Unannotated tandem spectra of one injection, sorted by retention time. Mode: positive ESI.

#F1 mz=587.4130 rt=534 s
587.413,100 331.213,2 558.019,2

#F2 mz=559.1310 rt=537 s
559.131,100 357.066,16 223.064,15 358.066,9 225.054,7 356.071,7 301.057,7 302.058,6 287.007,6 300.061,5 286.007,5 226.041,4 355.061,4 285.003,4 373.099,4

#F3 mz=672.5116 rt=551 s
672.510,100 575.495,5 577.507,3

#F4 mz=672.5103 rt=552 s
672.510,100 575.499,5 670.452,2 576.504,2

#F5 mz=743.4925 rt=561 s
743.490,100 603.538,10 604.538,5 311.292,4 577.525,4

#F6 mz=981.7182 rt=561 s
981.723,100 311.293,5 283.267,5 810.598,4 310.310,3 577.514,3

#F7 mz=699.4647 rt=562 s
699.465,100 184.072,34 601.508,6 603.531,5 311.293,5 599.493,4

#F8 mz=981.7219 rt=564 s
981.722,100 283.261,7 810.595,4 605.557,3

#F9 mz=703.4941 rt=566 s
703.497,100 184.073,30 603.536,4 185.077,2 700.478,1 604.542,1 311.294,1

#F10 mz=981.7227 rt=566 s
981.722,100 311.296,3 184.071,3 577.516,3 810.594,2 283.260,2 177.112,2 308.291,2

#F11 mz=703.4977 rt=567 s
703.496,100 184.071,15 603.534,1 311.294,1 605.552,1 700.470,1 312.296,1 185.072,1

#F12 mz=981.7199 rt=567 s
981.719,100 283.262,5 282.277,5 310.310,3 311.292,2 184.073,2 133.085,2 312.299,2

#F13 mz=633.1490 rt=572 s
633.149,100 357.067,16 223.063,11 299.060,10 285.011,9 355.065,8 301.059,8 356.071,8 287.008,6 361.025,6 225.051,5 358.068,5 300.061,5 286.011,4 359.029,4 283.045,3 372.100,3 373.086,3 360.024,3 91.055,2 281.050,2 282.049,2 375.083,2 302.050,2 184.889,2 224.063,2 411.343,2 227.037,2 287.998,2 371.096,2 226.040,2 359.074,2 631.460,2

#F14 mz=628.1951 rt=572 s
355.069,100 299.060,58 223.063,54 285.007,37 356.071,36 359.026,28 371.103,26 225.043,20 357.068,19 281.051,15 300.063,15 286.010,13 224.063,10 297.081,9 373.083,8 360.026,8 207.032,7 372.102,7 429.084,7 149.045,7 301.058,6 266.997,6 287.007,5 361.023,5 430.082,5 91.058,4 73.046,4 227.042,3 358.070,3 303.018,3 282.051,3 445.112,3 625.027,3 446.120,3 288.010,3 431.082,3

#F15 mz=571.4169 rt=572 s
571.418,100 569.432,23 363.268,19 307.202,9 219.173,5

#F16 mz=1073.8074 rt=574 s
1073.805,100 283.262,9 311.295,6 312.298,5 284.268,4 1070.786,3 1069.780,2 1069.836,2 1070.861,2 313.293,1

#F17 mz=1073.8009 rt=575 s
1073.806,100 283.262,8 311.296,7 312.299,4 1069.851,3 1070.779,3 284.263,3 1069.774,3 133.082,1 1071.787,1 959.566,1

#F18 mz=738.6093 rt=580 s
145.121,100 73.065,45 599.426,21 600.430,15 599.501,10 146.124,7 164.010,6 601.519,6 401.267,6 597.490,5

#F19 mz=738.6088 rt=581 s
145.120,100 73.066,40 601.521,20 595.477,16 146.125,16 184.074,13 597.487,12 602.521,10 596.481,10 164.007,10 306.283,8 337.280,7

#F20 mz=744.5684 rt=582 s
744.563,100 601.523,78 311.293,42 603.534,37 602.517,36 604.528,26 109.105,13 81.069,12

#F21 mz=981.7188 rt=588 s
981.720,100 310.308,4 306.275,3 184.074,3 311.301,3 282.275,3 283.263,3 810.594,3 284.262,2 811.597,2 814.635,2

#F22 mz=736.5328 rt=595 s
736.534,100 572.525,1 311.297,1

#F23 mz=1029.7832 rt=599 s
1029.780,100 311.293,8 283.262,3 1026.747,2

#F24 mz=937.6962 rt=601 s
937.695,100 305.980,9 311.297,6 283.261,5 797.657,3

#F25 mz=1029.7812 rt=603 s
1029.779,100 311.292,7 283.262,6 312.299,3 284.266,2 1025.751,1 1026.771,1

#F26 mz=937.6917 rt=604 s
937.695,100 305.977,6 797.664,3 283.263,3 312.298,2 311.282,2

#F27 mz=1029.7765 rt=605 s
1029.779,100 311.291,6 283.262,4 284.265,4 312.297,3 1025.748,2 1025.833,1 1026.755,1 313.303,1 1027.765,1

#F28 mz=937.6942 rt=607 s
937.696,100 305.978,6 311.293,4 283.265,3 797.661,1

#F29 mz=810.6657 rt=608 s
184.072,100 145.120,38 73.065,13 146.125,4 124.997,3 206.019,3 185.079,3 627.528,3 217.176,2 146.980,2 751.523,2 74.071,2 605.536,1 283.264,1 289.235,1 312.298,1 752.528,1

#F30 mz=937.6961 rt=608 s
937.695,100 305.980,6 311.290,3 283.263,2 284.815,1 133.083,1

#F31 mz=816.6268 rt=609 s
184.072,100 816.628,22 814.631,10 185.076,6 124.999,1 86.096,1 186.077,1

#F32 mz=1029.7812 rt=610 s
1029.778,100 283.260,5 312.296,3 311.294,3 284.268,2 1026.755,2 1025.737,1 1027.761,1 1026.821,1 285.270,1 313.296,1

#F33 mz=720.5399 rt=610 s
720.539,100 599.507,11 621.483,9 576.505,7 622.482,6 120.962,6 311.294,6 623.500,5 603.532,4 625.514,4

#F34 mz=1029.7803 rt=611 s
1029.780,100 283.263,4 311.294,4 312.300,3 284.266,2 1025.749,1 1026.760,1 1025.824,1 1027.754,1 285.267,1

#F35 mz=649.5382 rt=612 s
649.538,100 647.463,3 647.421,3

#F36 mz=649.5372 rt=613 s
649.538,100 647.448,3 284.812,3

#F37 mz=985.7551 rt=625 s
985.754,100 311.297,6 283.263,5 982.727,3 133.088,2 190.900,2 312.297,2 184.075,2 284.267,2 981.720,2 823.672,2 282.274,2

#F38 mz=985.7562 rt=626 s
985.753,100 311.293,5 283.259,5 312.296,3 284.262,2 983.723,2 190.898,2 982.794,1 927.242,1 981.790,1 981.713,1 982.713,1 184.072,1

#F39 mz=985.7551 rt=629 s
985.751,100 311.295,3 283.264,3 284.269,2 312.294,2 983.727,1 981.796,1 982.728,1 184.071,1 190.902,1 981.720,1 982.805,1 284.811,1 313.309,1

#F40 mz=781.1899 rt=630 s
781.186,100 184.072,20 355.069,18 357.065,15 356.067,13 223.063,9 359.027,8 299.063,8 284.815,8 300.063,7 285.008,6 286.010,6 360.032,5 361.016,5 301.057,5 287.004,4 431.074,4 206.016,4 225.057,4 281.058,4 358.072,4 167.051,4 149.043,4 359.070,4 417.031,4

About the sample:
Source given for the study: food metagenome
Instrument: maXis
Study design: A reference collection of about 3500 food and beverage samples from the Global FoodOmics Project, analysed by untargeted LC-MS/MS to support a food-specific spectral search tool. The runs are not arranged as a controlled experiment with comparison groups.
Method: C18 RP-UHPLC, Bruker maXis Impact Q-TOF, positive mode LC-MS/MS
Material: food and beverage
Extract: ethanol
Project: Global Foodomics dataset 3500
